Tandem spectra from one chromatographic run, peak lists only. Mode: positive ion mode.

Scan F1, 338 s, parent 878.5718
878.5708 999
830.5724 512
819.4870 12
754.5418 12
605.5510 19
601.5190 13
579.5359 20
577.5181 19
184.0732 184

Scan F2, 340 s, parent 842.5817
842.5751 999
784.5761 48
783.4390 34
782.5742 72
772.5518 534
768.5566 487
738.5117 15
692.5178 18
648.1691 13
597.4877 14
516.3080 15
502.2992 28
389.3017 12
361.2747 22
341.3041 13
339.2933 15
184.0729 190

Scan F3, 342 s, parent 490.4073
479.3717 227
461.3553 29
430.3761 339
429.3746 999
429.3310 52
419.3638 46
415.3663 69
411.3622 38
387.3200 36
373.3103 58
363.3242 58
359.2898 31
317.2538 30
303.2398 32
289.2231 44
233.1566 72
219.1436 34
205.1256 55
191.1440 75
178.0939 37
177.1280 38
177.0912 321
175.1521 38
166.0952 42
165.0919 132
163.0757 46
149.0948 80
137.0946 44

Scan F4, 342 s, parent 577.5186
577.5197 999
575.6833 23
505.3984 67
490.4013 89
489.4196 15
489.3951 168
479.3854 8
479.3657 19
461.3745 17
445.3710 15
430.3741 84
429.3739 113
427.3564 20
419.3633 18
411.3741 8
401.3792 16
374.3036 17
359.2930 7
345.2772 15
290.2258 7
265.2603 10
205.1205 10
191.1421 8
177.0906 20
167.0706 19
165.0965 9
149.1313 10
139.0862 7

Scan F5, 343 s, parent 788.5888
780.5568 912
730.5397 334
647.5024 90
603.5330 22
184.0734 999

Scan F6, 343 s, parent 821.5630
821.5670 304
816.7011 22
816.6077 149
816.5629 282
802.5392 21
788.6205 43
788.5910 90
788.5499 186
780.5592 403
763.5145 79
758.5607 999
757.5621 157
730.5412 373
647.5074 130
622.4954 50
603.5289 23
185.0767 48
184.0728 232

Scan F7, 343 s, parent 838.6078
838.6057 217
821.5699 30
816.5803 28
780.5552 999
758.5626 67
730.5427 23
653.5426 58
184.0731 146

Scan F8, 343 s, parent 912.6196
854.5715 477
838.6035 172
838.5408 35
780.5558 999
758.5668 21
697.5142 20
653.5438 74
652.5400 379
651.5347 64
184.0732 168

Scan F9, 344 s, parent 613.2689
613.2702 999
327.2934 43
71.0871 79

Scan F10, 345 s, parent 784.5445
782.1075 25
778.5378 241
766.5416 62
759.5632 999
758.5589 49
756.5663 24
730.5405 45
719.4662 30
643.5285 66
643.4744 20
625.5173 61
616.1735 21
599.5020 40
595.4699 32
341.3037 24
186.0775 63
185.0764 78
184.0728 486

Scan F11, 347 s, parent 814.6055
814.6055 213
756.5547 999
718.5402 383
717.5890 23
673.5117 56
184.0732 234

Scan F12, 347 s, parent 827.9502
814.5992 119
814.5361 103
769.5599 27
756.5554 999
718.5383 129
673.5110 68
184.0733 220

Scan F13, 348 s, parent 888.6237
888.6143 199
852.5550 109
830.5707 999
793.4802 23
669.4852 30
651.5366 135
628.5386 365
627.5347 70
342.3097 21
341.3050 26
184.0731 109

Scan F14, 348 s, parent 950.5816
950.5808 286
928.5454 192
911.5647 131
888.6027 66
830.5702 602
756.5543 999
651.5376 420
628.5392 144
627.5297 33
184.0721 152

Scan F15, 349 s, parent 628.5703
626.5536 84
396.3187 47
395.3159 79
342.3088 633
341.3053 999
270.2298 40
269.2263 49
267.2690 40
204.1830 45
203.1790 102

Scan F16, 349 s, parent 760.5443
749.5341 50
628.5369 614
577.5192 999
342.3089 34
341.3049 27
339.2885 22
186.0773 23
185.0756 26
184.0727 114

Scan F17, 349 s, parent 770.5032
760.5724 999
760.4965 64
759.5664 27
749.5071 32
629.4882 25
628.5403 480
628.5004 20
627.5294 32
619.5328 26
581.5277 30
577.5150 909
386.2516 40
385.2734 105
342.3060 32
341.3023 29
186.0779 48
185.0769 61
184.0719 343

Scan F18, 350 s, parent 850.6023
806.5717 612
792.5573 76
651.5341 74
184.0734 999

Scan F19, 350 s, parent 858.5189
858.5313 530
850.7964 85
850.5727 471
806.5681 999
806.5078 28
792.5562 439
673.5219 39
651.5355 506
623.5096 35
577.5174 71
551.5019 42
526.3196 41
520.3439 57
207.9973 49
185.0768 32
184.0731 559

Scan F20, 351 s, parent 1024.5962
1024.5935 20
904.5936 31
887.5626 52
830.5684 142
627.5356 999
341.3057 119

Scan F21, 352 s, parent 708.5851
708.5908 160
385.3463 999
367.3372 84
187.0791 26
186.0770 22
185.0779 43
184.0731 113

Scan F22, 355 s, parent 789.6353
782.5726 34
648.5059 999
647.5044 164
604.5381 451
603.5350 64
184.0739 43

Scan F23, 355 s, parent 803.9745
789.5292 105
745.5559 75
648.5075 999
647.4996 82
604.5376 277
603.5338 32
184.0736 25

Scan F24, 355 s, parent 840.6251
828.5541 95
782.5705 999
655.5580 128
654.5521 29
645.4891 21
627.5370 55
184.0742 112

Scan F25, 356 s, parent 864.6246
864.6240 149
862.5667 26
840.6018 23
806.5715 999
782.5725 155
677.5530 36
655.5562 30
184.0737 122

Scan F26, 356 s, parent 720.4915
720.4903 999
579.4854 133
579.4442 62
508.2879 48
385.3135 33
385.2732 493
361.2748 16
360.2260 32
336.2277 172
251.2391 101
186.0765 87
185.0840 35
185.0744 46
184.0744 288

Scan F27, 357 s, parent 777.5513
746.5611 999
746.5018 26
745.5612 52
720.5085 26
185.0767 56
184.0739 204

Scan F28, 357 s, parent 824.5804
824.5787 341
818.5703 999
766.5386 34
184.0735 157

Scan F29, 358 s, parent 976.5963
976.5991 315
930.5551 33
856.5823 182
782.5699 999
653.5492 36
184.0735 113

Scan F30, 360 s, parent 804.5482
804.5522 999
802.0054 7
790.5510 134
746.5623 87
745.5554 14
745.4786 110
732.5529 26
729.5878 6
649.5114 69
648.5052 7
647.5011 6
621.4852 99
605.5413 26
604.5408 5
599.5033 21
369.3516 8
184.0729 57
146.9814 8

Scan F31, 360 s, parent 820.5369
806.5691 999
762.5951 23
761.4514 102
623.5052 34
385.2729 91
185.0762 28
184.0732 761

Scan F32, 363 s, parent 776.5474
776.5465 687
770.5716 999
718.5369 26
635.5046 331
604.5375 44
591.5345 75
184.0733 423

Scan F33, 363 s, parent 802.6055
802.5964 40
794.5721 999
744.5528 114
184.0736 451

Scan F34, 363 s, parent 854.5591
854.5704 242
814.5766 999
796.5763 58
794.5645 55
756.5559 112
673.5161 230
629.5518 96
184.0728 242

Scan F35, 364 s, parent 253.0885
253.0898 73
195.0357 999
134.9783 23
116.9680 316
59.0633 357

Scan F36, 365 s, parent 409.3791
409.3817 195
253.0888 104
195.0352 999
177.1640 23

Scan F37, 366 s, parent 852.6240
794.5662 101
705.5910 999
667.5589 106
653.5495 60
184.0731 347

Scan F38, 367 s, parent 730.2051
629.5500 999
184.0734 349

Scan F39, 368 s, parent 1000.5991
1000.6002 246
926.5858 24
806.5707 999
732.5530 102
184.0735 95

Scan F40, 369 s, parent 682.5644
682.5670 999
520.5206 39
478.3324 229
478.3011 65
367.1978 531
282.2749 28
277.1215 42
264.2703 208
252.2691 54
163.0180 16

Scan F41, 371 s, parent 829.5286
825.5900 71
820.5844 586
820.5134 125
808.5751 999
807.5754 24
770.4883 31
770.4564 21
769.5248 24
769.4765 268
761.4435 63
646.4910 61
645.4826 292
643.5631 28
630.5464 22
629.5575 55
623.4939 22
184.0746 56

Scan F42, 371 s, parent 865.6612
865.6665 66
829.6407 58
829.5566 671
828.6090 52
828.5529 999
820.5739 579
820.5245 149
808.5775 777
808.5256 39
807.6045 56
807.5673 635
806.5732 31
805.5540 25
783.5704 24
782.5770 129
770.4766 100
770.4561 24
769.4752 266
680.5693 189
679.5710 24
646.5021 73
645.4899 244
645.4626 39
642.5629 38
630.5533 36
609.3232 32
605.5532 110
184.0738 199

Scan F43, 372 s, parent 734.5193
720.5552 999
385.2740 69
350.2433 24
186.0768 26
185.0755 60
184.0730 384

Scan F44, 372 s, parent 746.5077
746.5137 236
734.5554 999
733.5574 40
720.5560 307
605.4905 33
385.2750 103
383.2567 97
364.2612 49
350.2438 24
185.0764 27
184.0728 181

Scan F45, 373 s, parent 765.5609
624.5054 999
623.5030 112
580.5369 44
184.0733 30

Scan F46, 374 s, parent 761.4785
759.1709 67
187.0804 34
186.0773 270
185.0759 388
184.0730 999

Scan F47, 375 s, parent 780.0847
772.5255 999
761.5790 207
760.5767 23
759.5686 47
631.5079 105
388.2615 163
385.2732 369
184.0717 44

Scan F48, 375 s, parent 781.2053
779.5720 97
772.5317 999
761.5800 262
760.5695 41
759.5974 25
759.5710 104
758.5697 166
722.4871 87
721.5562 28
721.4774 129
631.5156 120
598.4909 85
597.4837 130
575.5034 32
508.2837 42
388.2625 114
385.2745 295
184.0732 160
146.9810 35

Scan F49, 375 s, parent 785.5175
783.0961 54
781.5582 82
780.5519 60
772.5251 46
186.0771 200
185.0757 333
184.0728 999

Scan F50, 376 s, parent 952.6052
952.5991 246
785.5796 387
784.5727 21
758.5696 999
184.0728 168

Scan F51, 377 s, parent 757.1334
628.5383 32
627.5369 188
341.3014 24
184.0735 999

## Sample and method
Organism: Rattus norvegicus
Preparation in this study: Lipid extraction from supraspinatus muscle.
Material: supraspinatus muscle
Health: rotator cuff tear
Time: 60 days after surgery
Setting: right shoulder
Study: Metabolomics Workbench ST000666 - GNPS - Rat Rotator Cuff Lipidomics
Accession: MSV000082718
